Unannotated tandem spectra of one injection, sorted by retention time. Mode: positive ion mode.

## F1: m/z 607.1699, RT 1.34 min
85.1073 (65)
85.9585 (78)
116.0802 (64)
120.9168 (83)
130.0105 (61)
132.0661 (68)
160.0604 (147)
166.9124 (81)
200.8061 (75)
284.1217 (81)
293.0978 (158)
315.0669 (205)
315.0814 (999)
473.3859 (81)

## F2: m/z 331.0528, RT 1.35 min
56.9653 (176)
164.0230 (63)
181.0651 (91)
183.0444 (59)
190.0393 (55)
199.0758 (115)
213.0548 (59)
225.0548 (480)
243.0653 (309)
269.0444 (218)
287.0551 (768)
288.0589 (73)
305.0658 (161)
331.0552 (999)

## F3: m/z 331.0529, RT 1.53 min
56.9653 (168)
93.9051 (56)
144.0331 (62)
199.0760 (114)
213.0553 (49)
225.0549 (367)
231.0653 (70)
243.0656 (270)
251.0339 (58)
269.0443 (264)
287.0552 (718)
288.0582 (60)
305.0659 (204)
331.0556 (999)

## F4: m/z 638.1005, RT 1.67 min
130.8665 (43)
132.0659 (410)
152.9576 (43)
160.0605 (999)
230.9496 (42)
289.1904 (48)
293.0981 (646)
294.1015 (103)
374.3618 (47)
435.3083 (54)
472.8475 (48)
507.4893 (68)
542.0193 (53)
550.9173 (52)

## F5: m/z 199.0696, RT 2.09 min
55.9349 (143)
88.9686 (157)
106.9922 (117)
107.9507 (102)
125.0028 (117)
128.9511 (999)
135.9459 (318)
146.9617 (273)
153.9560 (89)
158.0030 (107)
158.9615 (324)
176.9725 (67)
181.0587 (80)
199.0693 (125)

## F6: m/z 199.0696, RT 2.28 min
55.9349 (150)
70.9582 (78)
88.9686 (172)
106.9922 (113)
107.9505 (108)
125.0029 (106)
128.9511 (999)
135.9458 (299)
146.9617 (306)
153.9558 (62)
158.0030 (110)
158.9615 (295)
181.0585 (83)
199.0697 (89)

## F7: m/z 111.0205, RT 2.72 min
55.0548 (23)
70.0654 (43)
72.9375 (21)
77.9990 (158)
78.9993 (56)
79.0182 (24)
83.0606 (52)
87.0042 (543)
88.0043 (999)
89.0020 (449)
93.0702 (24)
97.0096 (314)
98.0074 (128)
105.0037 (27)

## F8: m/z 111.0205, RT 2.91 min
55.0547 (25)
56.9653 (26)
70.0654 (37)
72.9374 (25)
77.9990 (129)
78.9992 (48)
83.0605 (42)
87.0042 (387)
88.0043 (999)
89.0020 (422)
90.0009 (24)
96.0094 (24)
97.0097 (306)
98.0074 (149)

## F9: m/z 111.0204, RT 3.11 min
55.0548 (23)
70.0655 (40)
77.9990 (97)
78.9991 (46)
79.0181 (20)
79.9970 (37)
83.0605 (26)
87.0042 (407)
88.0043 (999)
89.0020 (372)
96.0096 (38)
97.0096 (281)
98.0074 (149)
105.0035 (21)

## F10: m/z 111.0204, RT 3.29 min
55.0547 (20)
70.0655 (40)
72.9374 (23)
77.9990 (102)
78.9992 (47)
79.0181 (24)
79.9967 (27)
83.0606 (33)
87.0042 (343)
88.0043 (999)
89.0020 (434)
97.0096 (307)
98.0073 (147)
105.0035 (20)

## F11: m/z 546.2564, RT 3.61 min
78.9920 (62)
91.8895 (112)
168.1120 (74)
197.0814 (999)
198.0845 (130)
220.8254 (62)
232.9858 (82)
308.8638 (72)
367.8724 (72)
466.4949 (76)
524.2328 (70)

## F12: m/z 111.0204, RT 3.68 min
70.0654 (17)
77.9990 (49)
78.9991 (50)
79.0181 (10)
79.9968 (18)
83.0606 (14)
87.0042 (180)
88.0043 (999)
89.0020 (408)
96.0094 (13)
97.0097 (310)
98.0074 (121)
98.9615 (12)

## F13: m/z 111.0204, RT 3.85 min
70.0654 (20)
77.9990 (61)
78.9992 (52)
79.9970 (16)
83.0606 (14)
87.0042 (122)
88.0043 (999)
89.0020 (383)
91.8892 (11)
97.0097 (331)
98.0074 (112)
98.9614 (18)

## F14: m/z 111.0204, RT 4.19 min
70.0654 (13)
77.9990 (45)
78.9992 (49)
79.9968 (20)
83.0605 (12)
87.0041 (163)
88.0043 (999)
89.0020 (440)
96.0095 (11)
97.0096 (282)
98.0073 (128)
98.9614 (12)
106.0150 (11)

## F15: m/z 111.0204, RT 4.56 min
70.0655 (12)
72.9373 (10)
77.9990 (64)
78.9992 (62)
79.9970 (21)
87.0042 (229)
88.0043 (999)
89.0020 (448)
90.0007 (14)
96.0095 (15)
97.0097 (304)
98.0074 (129)
98.9615 (14)

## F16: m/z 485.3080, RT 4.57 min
56.0790 (48)
64.9779 (137)
71.0139 (63)
90.9769 (121)
91.8888 (128)
122.0966 (70)
132.1267 (62)
210.8442 (72)
227.8487 (73)
305.8698 (74)
382.4398 (71)
485.3090 (999)

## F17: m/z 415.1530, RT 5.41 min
64.9778 (287)
90.9767 (172)
96.9205 (49)
119.0858 (122)
142.9390 (999)
150.0677 (83)
151.0756 (300)
170.0879 (48)
191.1071 (102)
262.8918 (51)
293.0509 (53)
298.8104 (47)
325.8451 (55)
341.4183 (53)

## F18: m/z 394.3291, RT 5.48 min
66.0082 (59)
76.0430 (69)
91.8891 (151)
148.1830 (73)
175.1818 (75)
327.8697 (77)
358.9486 (93)
371.3708 (75)
391.1452 (80)
394.3297 (999)

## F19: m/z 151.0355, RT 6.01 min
78.9992 (96)
82.0140 (65)
87.0042 (52)
88.0044 (999)
89.0021 (131)
97.0097 (285)
100.0140 (157)
100.0244 (93)
110.0090 (84)
111.0205 (80)
115.9643 (201)
128.0196 (220)
133.9751 (96)
138.9804 (102)

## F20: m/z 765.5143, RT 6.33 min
86.0966 (732)
87.0364 (55)
91.8880 (142)
95.9737 (46)
146.9821 (632)
184.0738 (999)
228.2009 (48)
415.1566 (56)
514.4611 (164)
515.4646 (150)
556.6934 (57)
579.7522 (61)
581.0950 (47)
753.1411 (50)

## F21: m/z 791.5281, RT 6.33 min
71.0732 (39)
86.0965 (490)
91.8896 (106)
125.0000 (40)
146.9820 (301)
184.0738 (999)
185.0771 (115)
471.8052 (38)
513.7233 (37)
540.4750 (161)
541.4818 (61)
645.9227 (39)
777.3976 (37)
788.4448 (36)

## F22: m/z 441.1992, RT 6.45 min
57.0704 (24)
81.0701 (36)
83.0857 (21)
90.9766 (113)
91.8885 (44)
95.0856 (39)
109.1014 (27)
158.9642 (34)
373.2115 (999)
374.2150 (275)
375.2179 (32)
377.3417 (37)
387.3269 (22)
405.3368 (36)

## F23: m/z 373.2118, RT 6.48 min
59.0396 (41)
72.0242 (39)
90.9767 (746)
123.0809 (54)
129.8855 (44)
158.9643 (144)
236.9080 (74)
238.9077 (55)
373.2119 (999)

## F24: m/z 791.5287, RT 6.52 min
71.0734 (69)
81.0701 (38)
86.0966 (558)
87.0998 (43)
91.8884 (44)
114.1057 (38)
116.0054 (38)
125.0001 (82)
146.9821 (416)
184.0739 (999)
185.0773 (121)
186.0779 (43)
540.4760 (144)
541.4800 (82)

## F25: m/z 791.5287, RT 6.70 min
71.0733 (79)
86.0965 (999)
87.0999 (53)
95.0854 (42)
124.9999 (43)
146.9820 (690)
184.0738 (911)
185.0772 (70)
540.4766 (260)
541.4796 (139)
664.4680 (56)
665.4683 (35)
723.5419 (50)
787.1970 (36)

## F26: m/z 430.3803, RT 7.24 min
57.0704 (21)
90.9767 (67)
136.0887 (51)
137.0965 (19)
149.0963 (19)
158.9642 (40)
163.1118 (23)
164.0834 (464)
165.0913 (999)
166.0943 (123)
177.0913 (23)
205.1227 (129)
226.9516 (44)
430.3806 (551)

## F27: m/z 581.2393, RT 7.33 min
109.1015 (54)
226.0738 (80)
229.0976 (62)
240.0900 (54)
241.0974 (613)
242.1009 (72)
253.0973 (288)
254.1008 (45)
255.1129 (107)
283.1080 (999)
284.1115 (228)
295.1081 (246)
297.1235 (334)
299.1393 (590)

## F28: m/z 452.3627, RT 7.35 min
91.8882 (63)
95.0856 (55)
104.0167 (32)
109.1016 (57)
121.1016 (30)
141.9078 (31)
186.0656 (63)
187.0371 (83)
274.2210 (34)
296.1181 (34)
307.2810 (37)
435.3817 (46)
444.9310 (37)
452.3615 (999)

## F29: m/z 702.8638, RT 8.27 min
86.0966 (59)
90.9767 (430)
91.8892 (12)
125.0003 (22)
158.9642 (467)
159.9677 (12)
184.0739 (640)
185.0772 (32)
226.9517 (999)
227.9551 (39)
294.9391 (58)
362.9266 (159)
430.9145 (23)

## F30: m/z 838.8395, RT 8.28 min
86.0966 (12)
90.9767 (412)
158.9642 (491)
184.0737 (39)
226.9517 (999)
227.9552 (23)
228.9562 (13)
294.9394 (32)
362.9269 (128)
363.9279 (10)
430.9136 (56)
502.0726 (10)

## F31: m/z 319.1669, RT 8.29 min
64.9777 (32)
90.9767 (203)
123.8292 (12)
158.8083 (12)
182.8945 (25)
184.8894 (642)
213.1134 (12)
222.9209 (27)
243.0785 (13)
250.9163 (23)
252.8766 (76)
278.1405 (17)
279.1236 (12)
319.1668 (999)

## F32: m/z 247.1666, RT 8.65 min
90.9479 (38)
124.0873 (999)
125.0906 (93)
128.9510 (53)
176.9724 (93)
177.9676 (112)
183.9244 (37)
206.9488 (71)
223.9193 (49)
223.9291 (49)
224.9278 (116)
225.9152 (105)
230.1382 (50)
237.9088 (69)

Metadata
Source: Homo sapiens
Mass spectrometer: Q Exactive
Study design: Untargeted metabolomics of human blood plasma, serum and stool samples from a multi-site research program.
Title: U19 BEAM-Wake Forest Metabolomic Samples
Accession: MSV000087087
